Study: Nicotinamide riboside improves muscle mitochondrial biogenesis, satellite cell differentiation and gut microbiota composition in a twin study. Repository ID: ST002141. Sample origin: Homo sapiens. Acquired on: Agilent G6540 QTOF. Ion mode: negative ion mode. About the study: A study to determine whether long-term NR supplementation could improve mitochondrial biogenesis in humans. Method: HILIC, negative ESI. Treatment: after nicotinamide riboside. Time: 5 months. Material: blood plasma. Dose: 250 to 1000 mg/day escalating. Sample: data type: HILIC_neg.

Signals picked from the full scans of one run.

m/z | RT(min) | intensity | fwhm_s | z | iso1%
1017.005 | 4.21 | 1.2e3 | 37 | - | -
939.003 | 4.21 | 1.2e3 | 42 | - | -
336.986 | 4.22 | 1.6e3 | 7 | - | -
348.991 | 4.22 | 1.6e3 | 17 | - | -
426.987 | 4.22 | 1.6e3 | 6 | - | -
773.001 | 4.22 | 1.5e3 | 67 | - | -
853.003 | 4.22 | 1.3e3 | 61 | - | -
430.989 | 4.23 | 1.5e3 | 4 | - | -
330.987 | 4.23 | 1.5e3 | 14 | - | -
236.981 | 4.23 | 1.3e3 | 4 | - | -
887.003 | 4.23 | 1.2e3 | 27 | - | -
556.991 | 4.26 | 1.6e3 | 26 | - | -
320.991 | 4.26 | 1.6e3 | 4 | - | -
762.999 | 4.26 | 1.4e3 | 21 | - | -
849.001 | 4.26 | 1.4e3 | 59 | - | -
454.991 | 4.28 | 1.4e3 | 6 | - | -
788.999 | 4.30 | 1.5e3 | 74 | - | -
558.991 | 4.31 | 1.6e3 | 27 | - | -
819.012 | 4.31 | 1.4e3 | 6 | - | -
208.986 | 4.31 | 1.2e3 | 33 | - | -
312.988 | 4.32 | 1.3e3 | 4 | - | -
787.003 | 4.32 | 1.2e3 | 9 | - | -
937.000 | 4.33 | 1.2e3 | 60 | - | -
528.990 | 4.35 | 1.6e3 | 6 | - | -
893.005 | 4.35 | 1.4e3 | 29 | - | -
659.001 | 4.35 | 1.4e3 | 15 | - | -
867.000 | 4.35 | 1.2e3 | 26 | - | -
684.990 | 4.35 | 1.2e3 | 5 | - | -
270.986 | 4.36 | 1.4e3 | 9 | - | -
286.987 | 4.38 | 1.4e3 | 6 | - | -
278.990 | 4.38 | 1.3e3 | 19 | - | -
744.981 | 4.40 | 1.5e3 | 3 | - | -
256.990 | 4.40 | 1.4e3 | 6 | - | -
617.001 | 4.40 | 1.4e3 | 7 | - | -
891.001 | 4.40 | 1.2e3 | 18 | - | -
963.004 | 4.40 | 1.2e3 | 75 | - | -
424.990 | 4.41 | 1.6e3 | 16 | - | -
847.002 | 4.41 | 1.4e3 | 42 | - | -
717.002 | 4.41 | 1.3e3 | 6 | - | -
330.991 | 4.42 | 1.3e3 | 6 | - | -
811.000 | 4.42 | 1.2e3 | 10 | - | -
957.003 | 4.42 | 1.2e3 | 16 | - | -
266.988 | 4.43 | 1.4e3 | 9 | - | -
312.991 | 4.43 | 1.3e3 | 13 | - | -
868.999 | 4.43 | 1.2e3 | 21 | - | -
859.001 | 4.43 | 1.2e3 | 17 | - | -
226.991 | 4.44 | 1.6e3 | 11 | - | -
712.999 | 4.44 | 1.4e3 | 17 | - | -
1029.005 | 4.44 | 1.2e3 | 64 | - | -
240.991 | 4.45 | 1.3e3 | 9 | - | -
903.000 | 4.45 | 1.2e3 | 26 | - | -
644.985 | 4.46 | 1.2e3 | 10 | - | -
320.990 | 4.47 | 1.4e3 | 9 | - | -
705.003 | 4.47 | 1.3e3 | 9 | - | -
841.003 | 4.47 | 1.3e3 | 15 | - | -
560.990 | 4.47 | 1.3e3 | 12 | - | -
889.001 | 4.47 | 1.3e3 | 18 | - | -
256.988 | 4.48 | 1.6e3 | 8 | - | -
119.036 | 4.48 | 1.5e3 | 9 | - | -
286.986 | 4.48 | 1.4e3 | 8 | - | -
274.991 | 4.48 | 1.3e3 | 9 | - | -
932.999 | 4.48 | 1.2e3 | 10 | - | -
728.999 | 4.48 | 1.1e3 | 7 | - | -
430.991 | 4.49 | 1.6e3 | 15 | - | -
362.989 | 4.49 | 1.5e3 | 10 | - | -
714.999 | 4.49 | 1.5e3 | 21 | - | -
494.986 | 4.49 | 1.5e3 | 3 | - | -
270.989 | 4.49 | 1.4e3 | 7 | - | -
496.990 | 4.49 | 1.2e3 | 9 | - | -
342.990 | 4.50 | 1.5e3 | 13 | - | -
304.991 | 4.50 | 1.4e3 | 8 | - | -
863.003 | 4.50 | 1.3e3 | 6 | - | -
738.999 | 4.50 | 1.3e3 | 10 | - | -
594.986 | 4.51 | 1.4e3 | 10 | - | -
330.987 | 4.52 | 1.1e3 | 9 | - | -
394.983 | 4.53 | 1.6e3 | 6 | - | -
428.991 | 4.53 | 1.6e3 | 4 | - | -
280.986 | 4.54 | 1.7e3 | 6 | - | -
801.000 | 4.54 | 1.3e3 | 12 | - | -
617.000 | 4.54 | 1.3e3 | 4 | - | -
512.999 | 4.56 | 1.3e3 | 4 | - | -
1472.732 | 4.58 | 1.6e3 | 8 | - | -
1404.744 | 4.60 | 1.4e3 | 8 | - | -
1540.723 | 4.64 | 1.2e3 | 8 | - | -
1234.774 | 4.67 | 1.2e3 | 9 | - | -
1030.812 | 4.68 | 1.7e3 | 10 | - | -
453.926 | 4.68 | 1.2e3 | 11 | - | -
894.841 | 4.69 | 1.6e3 | 10 | - | -
356.991 | 4.69 | 1.3e3 | 6 | - | -
1098.804 | 4.70 | 1.4e3 | 10 | - | -
758.865 | 4.70 | 1.4e3 | 7 | - | -
328.990 | 4.70 | 1.2e3 | 13 | - | -
280.987 | 4.73 | 1.4e3 | 5 | - | -
460.987 | 4.73 | 1.2e3 | 7 | - | -
490.990 | 4.73 | 1.2e3 | 7 | - | -
424.989 | 4.74 | 1.4e3 | 17 | - | -
468.984 | 4.74 | 1.4e3 | 6 | - | -
464.991 | 4.75 | 1.5e3 | 8 | - | -
524.990 | 4.75 | 1.2e3 | 4 | - | -
282.999 | 4.76 | 1.4e3 | 11 | - | -
